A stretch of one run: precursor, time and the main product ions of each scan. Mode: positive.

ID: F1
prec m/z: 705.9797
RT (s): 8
# m/z, I(rel)
705.9802, 655
645.0095, 161
644.0119, 999
622.0258, 105
602.0207, 269

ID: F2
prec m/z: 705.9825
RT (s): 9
# m/z, I(rel)
705.9803, 428
685.9877, 45
645.0092, 162
644.0107, 999
622.0335, 74
602.0176, 257
582.0150, 67

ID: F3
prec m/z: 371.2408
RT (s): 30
# m/z, I(rel)
255.1621, 163
254.1613, 999
196.1157, 117
195.1124, 738
194.1283, 66
167.1173, 49
118.0860, 483

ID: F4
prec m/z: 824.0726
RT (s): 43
# m/z, I(rel)
645.0117, 65
644.0084, 527
622.0330, 42
365.1050, 88
205.0689, 64
204.0561, 125
203.0525, 999

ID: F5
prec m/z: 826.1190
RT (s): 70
# m/z, I(rel)
623.0301, 146
622.0288, 999
205.0971, 148
189.0753, 46
188.0708, 321

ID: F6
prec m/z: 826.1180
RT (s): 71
# m/z, I(rel)
623.0323, 156
622.0287, 999
205.0969, 128
189.0751, 45
188.0703, 323

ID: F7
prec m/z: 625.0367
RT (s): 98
# m/z, I(rel)
623.0317, 180
622.0288, 999
540.0062, 112
477.9892, 43

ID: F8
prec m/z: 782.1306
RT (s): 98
# m/z, I(rel)
644.0175, 58
623.0287, 61
622.0311, 285
161.1086, 161
159.0644, 107
145.0830, 120
144.0807, 999

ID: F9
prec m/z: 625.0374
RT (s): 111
# m/z, I(rel)
623.0316, 174
622.0286, 999
540.0059, 110
477.9897, 44

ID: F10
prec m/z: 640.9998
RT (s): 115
# m/z, I(rel)
622.0308, 170
603.0326, 342
602.0229, 999
135.0037, 172

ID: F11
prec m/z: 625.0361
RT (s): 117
# m/z, I(rel)
623.0319, 182
622.0290, 999
540.0063, 116
477.9893, 41

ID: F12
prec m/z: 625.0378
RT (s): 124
# m/z, I(rel)
623.0316, 179
622.0286, 999
540.0061, 114
477.9898, 43

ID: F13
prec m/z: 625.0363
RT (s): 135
# m/z, I(rel)
623.0313, 178
622.0287, 999
540.0063, 109
477.9904, 41

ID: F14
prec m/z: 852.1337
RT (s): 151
# m/z, I(rel)
623.0368, 90
622.0306, 366
232.1159, 171
231.1121, 999
214.0870, 268
188.0704, 70
158.0963, 293

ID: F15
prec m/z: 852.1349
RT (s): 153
# m/z, I(rel)
623.0263, 91
622.0261, 530
232.1162, 207
231.1130, 999
215.0918, 51
214.0858, 327
188.0689, 136
158.0966, 301

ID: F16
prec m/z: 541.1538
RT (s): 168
# m/z, I(rel)
541.1538, 999
347.0965, 130
263.1153, 39

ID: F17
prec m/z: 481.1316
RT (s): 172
# m/z, I(rel)
481.1315, 999
339.1085, 104
303.0906, 81
147.0445, 55

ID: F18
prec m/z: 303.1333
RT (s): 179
# m/z, I(rel)
303.1351, 44
286.1232, 48
285.1213, 334
224.0982, 44
221.1039, 42
208.0981, 41
207.0906, 100
196.0956, 186
195.0914, 999

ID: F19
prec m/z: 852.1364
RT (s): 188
# m/z, I(rel)
623.0332, 79
622.0281, 555
232.1128, 129
231.1129, 999
215.0887, 56
214.0849, 235
188.0693, 76
158.0961, 299

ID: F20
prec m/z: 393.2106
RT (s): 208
# m/z, I(rel)
393.2094, 999
267.0551, 48
249.0323, 102
231.0131, 53
219.0232, 45
201.0101, 50
182.9971, 165
182.0806, 62
156.0784, 50
151.0461, 49
140.0671, 53
103.0541, 63
98.9781, 47
84.0457, 49

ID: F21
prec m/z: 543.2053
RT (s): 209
# m/z, I(rel)
543.2036, 999
541.2180, 49
541.1539, 51
411.1633, 100
379.0974, 26
335.0958, 34
317.0807, 58
263.0947, 31
260.1262, 27
203.1017, 56
185.0359, 28
131.0501, 66
114.0541, 33

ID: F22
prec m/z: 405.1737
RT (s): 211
# m/z, I(rel)
405.1728, 999
358.2138, 37
307.1122, 37
192.0737, 44
191.0720, 65
137.0599, 127
133.0621, 35
84.0804, 52

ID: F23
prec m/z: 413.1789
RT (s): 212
# m/z, I(rel)
413.1772, 999
251.1375, 54
184.0725, 140
158.0966, 58
140.0645, 60

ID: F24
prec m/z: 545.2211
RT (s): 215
# m/z, I(rel)
545.2208, 822
543.2411, 999
413.1770, 68

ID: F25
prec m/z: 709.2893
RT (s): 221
# m/z, I(rel)
709.2880, 999
707.2488, 27
644.0085, 15
602.0262, 16
299.0847, 11
116.0701, 12

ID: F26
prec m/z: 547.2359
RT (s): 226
# m/z, I(rel)
547.2375, 999
545.2151, 213
544.2479, 59
415.1969, 84
317.0812, 68
253.1399, 70
127.0386, 48

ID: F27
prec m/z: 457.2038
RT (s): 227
# m/z, I(rel)
457.2045, 999
413.2119, 110
295.1544, 51
194.0490, 46
186.0915, 99
177.0502, 45
176.0351, 52
167.0094, 142
158.0913, 63
144.0800, 69
143.0755, 41
105.0355, 49

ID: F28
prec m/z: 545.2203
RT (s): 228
# m/z, I(rel)
545.2206, 999
543.2485, 25
483.2204, 11
413.1790, 17
413.1461, 10
383.1318, 16
294.9894, 12
282.0731, 13
230.1367, 13
203.0594, 10
179.0019, 11
167.0092, 21

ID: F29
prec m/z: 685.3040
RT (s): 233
# m/z, I(rel)
685.3044, 999
667.2976, 20
622.0314, 61
563.2002, 28
548.2531, 25
547.2399, 165
545.1909, 65
431.1645, 23
414.1467, 25
413.1487, 105
311.1193, 21
287.1252, 33
219.1046, 47
131.0031, 43

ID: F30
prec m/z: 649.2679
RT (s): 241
# m/z, I(rel)
649.2656, 999
355.1661, 43
335.0913, 61
333.0810, 236

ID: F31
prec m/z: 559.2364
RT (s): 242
# m/z, I(rel)
559.2354, 999
443.1587, 26
366.1107, 40
363.0912, 25
169.0993, 27

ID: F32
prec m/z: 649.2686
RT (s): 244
# m/z, I(rel)
649.2693, 999
497.1419, 36
496.1465, 22
495.1280, 127
347.0910, 24

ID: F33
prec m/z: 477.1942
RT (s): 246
# m/z, I(rel)
477.1939, 771
345.1496, 91
335.0926, 258
318.0852, 145
317.0844, 999
185.0407, 89
183.1015, 53
85.0291, 44

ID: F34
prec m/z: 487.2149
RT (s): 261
# m/z, I(rel)
487.2156, 999
356.1757, 40
334.1251, 104
333.0801, 76
288.1233, 51
274.1108, 43
130.0627, 37

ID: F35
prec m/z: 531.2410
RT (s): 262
# m/z, I(rel)
531.2371, 999
529.2250, 584
397.1828, 74
335.0978, 41
317.0911, 36

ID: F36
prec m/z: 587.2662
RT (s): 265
# m/z, I(rel)
587.2666, 999
558.0154, 440
457.2026, 186
437.2028, 139

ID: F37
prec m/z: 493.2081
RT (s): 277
# m/z, I(rel)
493.2011, 150
354.8851, 51
204.9576, 45
179.0698, 69
163.0756, 172
138.0643, 84
137.0469, 999
131.0529, 58
120.0785, 45

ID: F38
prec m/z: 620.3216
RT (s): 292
# m/z, I(rel)
558.0164, 294
541.0085, 99
540.0068, 999
477.9897, 370
475.9938, 209
457.9821, 57
455.9868, 182
415.9729, 120
413.9758, 138
393.9700, 200
351.9597, 62
331.9547, 105
289.9429, 56
269.9360, 51

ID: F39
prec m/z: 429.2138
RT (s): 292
# m/z, I(rel)
154.0447, 47
153.0422, 308
152.0567, 999
137.0597, 634
135.0295, 53
110.0334, 53

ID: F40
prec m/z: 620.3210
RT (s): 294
# m/z, I(rel)
558.0164, 283
541.0093, 114
540.0049, 999
477.9889, 365
475.9937, 184
457.9817, 64
455.9878, 170
415.9722, 131
413.9772, 127
393.9707, 212
351.9595, 71
331.9535, 107
289.9435, 54
269.9361, 52

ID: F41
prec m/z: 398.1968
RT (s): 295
# m/z, I(rel)
312.9408, 51
247.9336, 60
229.9199, 49
138.0632, 55
137.0599, 999
122.0308, 65
115.9594, 161
115.0557, 76
98.9753, 65

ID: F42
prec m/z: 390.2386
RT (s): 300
# m/z, I(rel)
390.2386, 237
297.9895, 43
138.0653, 61
137.0580, 165
114.0661, 999

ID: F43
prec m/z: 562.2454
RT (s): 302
# m/z, I(rel)
560.2752, 407
559.2729, 999
335.0970, 120
317.0880, 180

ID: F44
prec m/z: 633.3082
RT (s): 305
# m/z, I(rel)
633.3072, 999
631.3272, 123
622.0204, 47
501.2691, 42
325.1402, 49

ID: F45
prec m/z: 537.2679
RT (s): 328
# m/z, I(rel)
537.2688, 999
518.2307, 69
335.0941, 155
282.9139, 60
194.9351, 53

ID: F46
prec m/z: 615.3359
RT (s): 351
# m/z, I(rel)
615.3350, 999
540.0056, 25
483.2874, 39
335.0970, 42
318.1758, 54
317.0862, 22

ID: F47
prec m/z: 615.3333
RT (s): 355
# m/z, I(rel)
615.3384, 767
337.1017, 45
336.1010, 175
335.0953, 999
334.0811, 54
333.0787, 366

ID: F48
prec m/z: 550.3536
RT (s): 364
# m/z, I(rel)
550.3516, 894
534.3489, 47
533.3500, 189
532.3425, 999
494.0084, 66
394.2761, 61
352.2330, 82
324.1962, 76

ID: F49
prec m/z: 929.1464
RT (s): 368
# m/z, I(rel)
645.0147, 42
644.0093, 154
309.1288, 159
308.1261, 999

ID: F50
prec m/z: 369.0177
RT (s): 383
# m/z, I(rel)
297.4895, 82
288.4886, 62
276.4790, 93
270.4745, 124
269.2646, 74
268.2634, 999
258.4728, 79

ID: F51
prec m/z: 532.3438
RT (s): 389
# m/z, I(rel)
532.3417, 999
339.2155, 61
338.2130, 265
262.9243, 36
194.9345, 55

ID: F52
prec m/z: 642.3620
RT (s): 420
# m/z, I(rel)
558.3193, 95
540.3046, 44
464.2224, 226
463.2190, 999
340.2940, 99
339.2895, 273
286.9913, 600
188.0930, 115

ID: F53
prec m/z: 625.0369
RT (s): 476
# m/z, I(rel)
623.0314, 181
622.0286, 999
540.0063, 112
477.9892, 41

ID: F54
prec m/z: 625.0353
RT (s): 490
# m/z, I(rel)
623.0317, 175
622.0286, 999
540.0057, 115
477.9899, 47

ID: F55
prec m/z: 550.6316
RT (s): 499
# m/z, I(rel)
550.6301, 999
184.0741, 156
104.1059, 54

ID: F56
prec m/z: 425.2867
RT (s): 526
# m/z, I(rel)
425.2871, 999
311.2895, 46
135.0044, 50
132.9901, 39
128.9589, 37

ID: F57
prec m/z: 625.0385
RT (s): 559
# m/z, I(rel)
623.0322, 181
622.0291, 999
540.0071, 117
477.9910, 42

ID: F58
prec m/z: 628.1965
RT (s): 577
# m/z, I(rel)
625.0356, 296
371.1026, 407
359.0311, 210
357.0746, 180
356.0705, 364
355.0710, 999
301.0648, 150
299.0647, 321
285.0110, 374
281.0490, 128
266.9984, 212
225.0437, 240
224.0632, 155
223.0628, 540

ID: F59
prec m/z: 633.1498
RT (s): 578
# m/z, I(rel)
633.1506, 999
631.4386, 26
598.4050, 27
358.0646, 32
357.0728, 47
356.0742, 28
355.0636, 31
301.0652, 31
300.0631, 37
285.0123, 46
223.0652, 40

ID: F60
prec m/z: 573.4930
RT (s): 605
# m/z, I(rel)
573.4945, 999
571.4634, 85
571.2744, 60
399.2065, 53
221.1119, 45
200.9554, 48
184.8895, 124
137.0594, 52

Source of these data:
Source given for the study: food metagenome
MS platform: maXis
Method: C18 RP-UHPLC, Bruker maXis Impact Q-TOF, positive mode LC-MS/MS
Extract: ethanol
Material: food and beverage
Project: Global Foodomics dataset 3500
Keywords: food
Accession: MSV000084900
